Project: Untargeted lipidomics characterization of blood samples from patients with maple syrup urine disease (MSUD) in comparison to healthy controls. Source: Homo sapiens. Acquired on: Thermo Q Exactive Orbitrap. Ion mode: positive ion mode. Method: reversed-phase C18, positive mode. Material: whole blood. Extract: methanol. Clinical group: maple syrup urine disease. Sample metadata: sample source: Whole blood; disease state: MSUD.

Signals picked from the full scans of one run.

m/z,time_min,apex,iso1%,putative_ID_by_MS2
331.0446,0.19,3.2e7,-,
350.0152,0.19,7.9e6,-,
613.1589,0.19,7.5e6,-,
349.0175,0.19,1.5e6,-,
337.0493,0.21,1.5e7,20,
353.0243,0.21,1.3e7,-,
308.0910,0.21,9.1e6,-,
349.0544,0.21,5.6e6,-,
369.0010,0.21,4.5e6,-,
371.0365,0.21,3.2e6,-,
330.0731,0.21,3.0e6,-,
348.0704,0.21,1.9e6,-,
371.9973,0.21,9.2e5,-,
346.0096,0.21,3.3e5,-,
162.1126,0.23,3.7e7,-,C7H16NO3+
204.1232,0.23,2.5e7,-,C9H18NO4+
218.1390,0.23,7.6e6,-,
144.1021,0.23,5.3e6,-,
137.0459,0.23,4.7e6,-,
146.1177,0.23,4.4e6,-,
170.0329,0.23,4.0e6,-,
219.0269,0.23,3.1e6,-,
175.0020,0.23,1.8e6,-,
412.9615,0.23,1.5e6,-,
207.0145,0.23,9.5e5,-,
154.0589,0.23,9.3e5,-,
428.9358,0.23,8.5e5,-,
166.0859,0.23,7.7e5,-,
424.9663,0.23,6.4e5,-,
393.0185,0.23,6.2e5,-,
384.0032,0.23,5.5e5,-,
245.9544,0.23,3.8e5,-,
156.0424,0.25,6.2e6,-,
132.1021,0.25,5.7e6,7,
182.0582,0.25,2.1e6,-,
357.2501,0.25,1.4e6,-,
268.8317,0.25,1.3e6,-,
176.0661,0.25,1.2e6,-,
270.8290,0.25,1.1e6,-,
152.0223,0.25,1.0e6,-,
260.9282,0.25,8.0e5,-,
201.9340,0.25,7.3e5,-,
222.9884,0.25,7.0e5,-,
150.9770,0.25,6.8e5,-,
192.0149,0.25,6.6e5,-,
180.9041,0.25,6.6e5,-,
216.0148,0.25,2.7e5,-,
292.8756,0.27,5.2e6,4,
208.0138,0.27,3.9e6,-,
192.0399,0.27,2.1e6,-,
200.0686,0.27,2.0e6,-,
276.9020,0.27,1.9e6,-,
196.8779,0.27,1.7e6,-,
166.9509,0.27,1.6e6,-,
206.9823,0.27,1.6e6,-,
372.0200,0.27,1.2e6,-,
268.9984,0.27,1.0e6,-,
186.9954,0.27,9.3e5,-,
207.9889,0.27,8.1e5,-,
241.9981,0.27,6.9e5,-,
374.8787,0.27,6.6e5,-,
290.0167,0.27,6.3e5,-,
193.9982,0.27,6.0e5,-,
330.9569,0.27,5.8e5,-,
210.0119,0.27,5.1e5,-,
241.0087,0.27,4.9e5,-,
458.8792,0.27,4.9e5,-,
256.9825,0.27,4.8e5,-,
296.8711,0.27,4.6e5,-,
174.8960,0.27,4.3e5,-,
214.8499,0.27,4.2e5,-,
546.7887,0.27,3.8e5,-,
376.8761,0.27,3.8e5,-,
440.9080,0.27,3.7e5,-,
466.7831,0.27,3.6e5,-,
165.9668,0.27,3.6e5,-,
464.7858,0.27,3.4e5,-,
548.7863,0.27,3.4e5,-,
210.8728,0.27,3.2e5,-,
358.9045,0.27,3.0e5,-,
226.0243,0.27,3.0e5,-,
540.8832,0.27,2.8e5,-,
231.9886,0.27,2.7e5,-,
284.9722,0.29,5.6e6,7,
382.9491,0.29,4.8e6,8,
202.9692,0.29,3.8e6,-,
160.9013,0.29,2.8e6,-,
464.9522,0.29,2.1e6,11,
308.8495,0.29,1.9e6,-,
212.8518,0.29,1.9e6,-,
488.8296,0.29,1.5e6,-,
274.9095,0.29,1.5e6,-,
472.8558,0.29,1.4e6,-,
570.8326,0.29,1.3e6,11,
387.9937,0.29,1.1e6,-,
366.9754,0.29,1.1e6,-,
310.8471,0.29,1.1e6,-,
258.9357,0.29,1.0e6,-,
588.8044,0.29,1.0e6,-,
554.8589,0.29,9.5e5,-,
474.8533,0.29,9.2e5,-,
490.8270,0.29,9.2e5,-,
456.8817,0.29,8.6e5,-,
668.8091,0.29,8.2e5,-,
652.8353,0.29,7.6e5,-,
395.2055,0.29,6.8e5,-,
324.9072,0.29,6.8e5,-,
290.8834,0.29,6.4e5,-,
546.9551,0.29,6.2e5,-,
390.8526,0.29,6.1e5,-,
670.8087,0.29,5.8e5,-,
556.8566,0.29,5.6e5,-,
346.9308,0.29,5.6e5,-,
750.8114,0.29,5.2e5,-,
448.9783,0.29,4.9e5,-,
766.7855,0.29,4.9e5,-,
144.9274,0.29,4.5e5,-,
493.1821,0.29,4.3e5,-,
305.9905,0.29,4.3e5,-,
162.8994,0.29,4.2e5,-,
538.8850,0.29,4.2e5,-,
180.9662,0.29,4.1e5,-,
392.8500,0.29,4.1e5,-,
360.9456,0.29,4.1e5,-,
567.9736,0.29,3.9e5,-,
752.8103,0.29,3.7e5,-,
526.9117,0.29,3.3e5,-,
510.9383,0.29,3.3e5,-,
454.8894,0.29,3.2e5,-,
406.8266,0.29,3.1e5,-,
734.8370,0.29,3.1e5,-,
250.8653,0.29,3.0e5,-,
444.9096,0.29,2.9e5,-,
492.8251,0.29,2.8e5,-,
316.9200,0.31,2.7e7,7,
218.9431,0.31,1.8e7,4,
234.9170,0.31,1.8e7,5,
332.8938,0.31,1.7e7,7,
300.9461,0.31,1.6e7,7,
414.8969,0.31,1.1e7,9,
398.9231,0.31,9.9e6,9,
496.9000,0.31,7.8e6,11,
512.8740,0.31,7.1e6,12,
594.8768,0.31,5.7e6,14,
176.8752,0.31,5.6e6,-,
480.9261,0.31,5.3e6,11,
610.8506,0.31,4.7e6,13,
578.9029,0.31,4.0e6,13,
528.8479,0.31,2.8e6,10,
430.8709,0.31,2.8e6,9,
692.8532,0.31,2.5e6,18,
676.8794,0.31,2.3e6,19,
562.9291,0.31,2.0e6,16,
626.8244,0.31,1.7e6,16,
708.8270,0.31,1.7e6,15,
790.8299,0.31,1.5e6,-,
660.9056,0.31,1.5e6,15,
774.8561,0.31,1.4e6,18,
178.8733,0.31,1.3e6,-,
340.8812,0.31,1.1e6,-,
758.8822,0.31,1.1e6,21,
356.8550,0.31,1.1e6,-,
586.8064,0.31,1.0e6,-,
792.8283,0.31,7.8e5,-,
872.8329,0.31,7.6e5,24,
806.8032,0.31,7.1e5,-,
536.8350,0.31,6.9e5,-,
888.8065,0.31,6.7e5,-,
438.8581,0.31,6.2e5,-,
856.8591,0.31,6.1e5,24,
454.8321,0.31,6.1e5,-,
634.8116,0.31,5.9e5,-,
684.7827,0.31,5.8e5,-,
742.9084,0.31,5.6e5,-,
336.8896,0.31,5.4e5,-,
644.9319,0.31,5.3e5,-,
808.8029,0.31,4.9e5,-,
504.8035,0.31,4.8e5,-,
422.8840,0.31,4.8e5,-,
520.8613,0.31,4.7e5,-,
724.8004,0.31,4.7e5,-,
602.7803,0.31,4.5e5,-,
411.2961,0.31,4.5e5,-,
686.7828,0.31,4.4e5,-,
890.8059,0.31,4.4e5,-,
506.8009,0.31,4.3e5,-,
970.8094,0.31,4.0e5,-,
552.8090,0.31,3.9e5,-,
604.7785,0.31,3.8e5,-,
840.8855,0.31,3.6e5,-,
516.8696,0.31,3.6e5,-,
768.7843,0.31,3.6e5,-,
418.8924,0.31,3.5e5,-,
342.8787,0.31,3.5e5,-,
320.9158,0.31,3.4e5,-,
614.8475,0.31,3.3e5,-,
904.7801,0.31,3.3e5,-,
954.8357,0.31,3.3e5,-,
204.9674,0.31,3.2e5,-,
238.9133,0.31,3.1e5,-,
848.7884,0.31,3.1e5,-,
726.7992,0.31,2.9e5,-,
784.7585,0.31,2.9e5,-,
392.8318,0.31,2.8e5,-,
470.8632,0.31,2.8e5,-,
590.8023,0.31,2.7e5,-,
298.1776,0.33,3.1e5,-,
136.9398,0.35,2.8e7,2,
409.2710,0.43,4.9e5,24,
453.1667,0.52,1.2e7,27,
473.2642,0.52,1.1e6,29,
432.2377,0.52,7.8e5,28,
867.3701,0.52,3.5e5,55,
233.0784,0.52,3.0e5,9,
225.1082,0.54,3.3e5,11,
425.1482,0.59,4.6e5,22,
165.0508,0.59,3.4e5,6,
387.1925,0.61,5.6e5,20,
415.2109,0.63,3.1e6,26,
184.0817,0.67,4.7e5,-,
616.1763,0.80,2.7e6,42,
676.2336,0.85,8.8e5,45,
372.3102,0.87,9.0e5,23,
380.2556,0.97,3.1e6,20,
264.2683,0.97,3.7e5,19,
468.3081,1.00,1.2e6,25,LPC 14:0; C22H46NO7P [M+H]+
398.3261,1.02,6.8e5,25,C23H44NO4+
494.3234,1.10,8.9e5,26,
382.2711,1.13,1.3e6,20,
424.3412,1.17,8.6e6,27,C25H46NO4+
448.3412,1.17,4.9e5,29,
524.2976,1.17,2.8e5,26,
568.3391,1.19,5.3e5,31,
482.3237,1.21,4.7e5,26,
544.3393,1.23,1.8e6,31,LPC 20:4; C28H50NO7P [M+H]+
520.3394,1.26,1.2e7,29,LPC 18:2; C26H50NO7P [M+H]+
526.2924,1.26,9.4e5,31,LPE 22:6; C27H44NO7P [M+H]+
558.2952,1.26,5.9e5,29,
542.3213,1.26,4.9e5,33,
502.2924,1.28,3.4e6,28,
478.2924,1.30,2.1e6,25,
400.3416,1.32,1.7e7,26,C23H46NO4+
450.3572,1.32,5.5e5,31,C27H48NO4+
528.3078,1.37,6.8e5,31,
546.3546,1.39,1.2e6,34,
496.3387,1.41,9.5e7,27,
518.3208,1.41,4.0e6,29,
534.2947,1.41,2.7e6,27,
554.3917,1.41,1.7e6,-,
426.3568,1.43,2.7e7,28,C25H48NO4+
504.3073,1.43,4.6e5,25,LPE 20:3; C25H46NO7P [M+H]+
300.2891,1.43,2.8e5,19,
526.3131,1.45,7.7e6,27,
594.3753,1.45,5.4e5,-,
244.1391,1.45,3.2e5,-,
601.3333,1.45,2.8e5,-,
454.2920,1.47,9.5e6,23,LPE 16:0; C21H44NO7P [M+H]+
624.3498,1.47,7.6e5,-,
610.3339,1.47,3.2e5,-,
476.2742,1.47,3.0e5,-,
522.3550,1.49,8.7e6,29,
544.3367,1.49,4.2e5,32,C26H52NO7P [M+Na]+
560.3109,1.49,3.6e5,28,C26H52KNO7P+
452.3730,1.52,5.8e5,32,
414.3572,1.52,3.7e5,30,CAR 17:0; C24H47NO4 [M+H]+
614.4829,1.52,3.1e5,32,
480.3081,1.54,6.0e6,26,LPE 18:1; C23H46NO7P [M+H]+
409.3308,1.54,8.7e5,-,C25H45O4+
570.4567,1.54,3.3e5,34,C29H64NO9+
652.3812,1.54,3.0e5,34,
482.3601,1.56,2.0e6,28,C24H53NO6P+
530.3237,1.56,8.1e5,30,LPE 22:4; C27H48NO7P [M+H]+
526.4306,1.56,3.7e5,31,
636.4225,1.56,3.2e5,39,
548.3705,1.58,3.1e5,30,
510.3552,1.60,7.1e5,27,
482.4044,1.60,3.5e5,26,
438.2975,1.63,4.4e6,24,
508.3758,1.63,1.1e6,28,
650.4382,1.63,8.6e5,36,
428.3727,1.69,1.2e7,28,
464.3129,1.69,2.1e6,25,
589.3262,1.69,3.3e5,42,
524.3703,1.76,4.9e7,29,
546.3521,1.76,1.2e7,30,LPC 18:0; C26H54NO7P [M+Na]+
562.3261,1.76,3.5e6,28,
454.3883,1.76,6.7e5,-,CAR 20:1; C27H51NO4 [M+H]+
622.4066,1.76,4.3e5,-,C31H61NO9P [M]+
482.3237,1.80,8.2e6,25,
550.3862,1.80,4.2e5,-,LPC 20:1; C28H56NO7P [M+H]+
876.5215,1.82,6.1e5,49,
430.3887,1.82,3.2e5,31,
256.2631,1.87,6.8e5,17,
806.5522,1.87,2.8e5,43,
153.1385,1.89,8.0e5,-,C9H17N2+
678.4696,1.89,3.3e5,42,
369.3514,1.91,2.7e5,-,
466.3290,1.93,6.0e6,-,
860.5270,1.98,5.2e5,49,
832.5678,1.98,4.1e5,52,
788.5056,2.00,3.1e5,47,
358.3676,2.02,6.8e5,-,
726.5717,2.02,3.0e5,42,
552.4020,2.04,3.9e5,-,LPC 20:0; C28H58NO7P [M+H]+
682.5456,2.04,3.5e5,37,
830.5527,2.04,3.3e5,-,
363.2525,2.06,4.8e5,22,
638.5194,2.06,3.2e5,40,
812.5401,2.08,1.5e6,50,C42H80NNaO10P+
594.4926,2.08,3.2e5,38,
790.5580,2.11,7.6e6,46,
844.5319,2.11,6.2e5,46,
848.6108,2.11,4.8e5,48,
550.4671,2.11,3.6e5,37,
828.5105,2.11,3.2e5,48,C42H80KNO10P+
284.2944,2.13,8.0e5,20,
788.5419,2.15,1.2e6,46,C42H79NO10P+
816.5726,2.15,7.9e5,51,
367.3355,2.15,4.8e5,-,
748.5111,2.15,4.3e5,46,
622.4432,2.15,3.5e5,-,PC 24:0; C32H64NO8P [M+H]+
506.4410,2.15,3.0e5,30,
401.3409,2.17,4.1e6,29,
814.5568,2.17,5.1e5,51,
774.5262,2.17,5.0e5,41,
816.5357,2.19,3.8e5,47,
956.5243,2.19,2.9e5,51,
772.5108,2.22,3.4e5,47,
826.5201,2.24,3.0e5,50,
391.2834,2.26,2.4e7,26,
478.3883,2.26,4.9e6,31,
449.3366,2.26,3.3e6,29,
413.2654,2.26,2.3e6,27,
429.2394,2.26,1.7e6,27,
492.4039,2.26,1.3e6,34,
209.0805,2.26,1.3e6,11,
149.0231,2.26,1.3e6,8,C8H5O3+
464.3725,2.26,1.2e6,30,
191.0699,2.26,1.2e6,10,C11H11O3+
279.1585,2.26,8.8e5,18,
450.3569,2.26,6.0e5,27,
436.3413,2.26,5.4e5,25,
803.5404,2.26,5.1e5,51,
167.0336,2.26,4.5e5,-,
798.5265,2.26,3.9e5,45,
476.3727,2.26,2.9e5,32,
818.5883,2.28,3.0e6,50,
153.1384,2.28,1.2e6,10,C9H17N2+
139.1228,2.28,1.2e6,10,C8H15N2+
783.5722,2.28,6.9e5,46,
843.6563,2.28,5.7e5,50,
800.5414,2.28,5.6e5,48,
463.3772,2.28,3.2e5,-,
840.5715,2.28,3.1e5,41,
371.3149,2.30,1.5e7,24,Di(2-ethylhexyl) adipate; C22H42O4 [M+H]+
388.3414,2.30,2.9e6,24,C22H42O4 [M+NH4]+
774.5616,2.30,2.3e6,48,
393.2970,2.30,1.9e6,25,
458.4195,2.30,1.5e6,29,C27H56NO4+
409.2707,2.30,1.1e6,23,
259.1899,2.30,6.2e5,14,
429.3680,2.30,5.5e5,26,
444.4039,2.30,5.1e5,26,
430.3884,2.30,4.8e5,26,
472.4353,2.30,4.3e5,27,
416.3726,2.30,3.4e5,25,
301.2367,2.30,3.2e5,-,C17H33O4+
217.1044,2.30,3.0e5,-,
763.6039,2.30,2.9e5,-,
772.5469,2.32,3.5e6,47,
647.5111,2.32,3.3e6,39,SM 30:1;O2; C35H71N2O6P [M+H]+
796.5460,2.32,3.8e5,45,
650.4744,2.34,1.3e6,-,PC 26:0; C34H68NO8P [M+H]+
673.5268,2.37,3.2e6,40,SM 32:2;O2; C37H73N2O6P [M+H]+
832.5106,2.37,1.7e6,52,C46H74NO10P [M+H]+
984.5552,2.37,1.0e6,52,
368.4246,2.37,8.8e5,28,
405.2992,2.37,3.1e5,27,
679.3623,2.39,7.9e6,36,
708.4137,2.39,7.9e6,42,
638.3358,2.39,5.6e6,36,
338.3410,2.39,5.0e6,23,
621.3093,2.39,3.1e6,36,
722.4292,2.39,2.9e6,47,
130.1590,2.39,7.6e5,-,
798.5619,2.39,6.0e5,51,C42H82NNaO9P+
858.5220,2.39,4.7e5,-,
756.5159,2.39,3.3e5,48,
676.4899,2.39,2.8e5,-,
776.5763,2.41,7.2e5,48,
649.5265,2.41,3.1e5,-,
808.5106,2.43,1.3e6,54,
661.5265,2.43,7.1e5,-,C36H73N2O6P [M+H]+
441.2967,2.43,4.3e5,29,
419.3147,2.45,5.5e6,28,
876.5575,2.45,2.0e6,54,
834.5260,2.45,1.9e6,72,
852.5578,2.45,1.7e6,48,PI 34:2; C43H79O13P [M+NH4]+
477.3679,2.45,1.3e6,31,
506.4199,2.45,1.0e6,35,C31H56NO4+
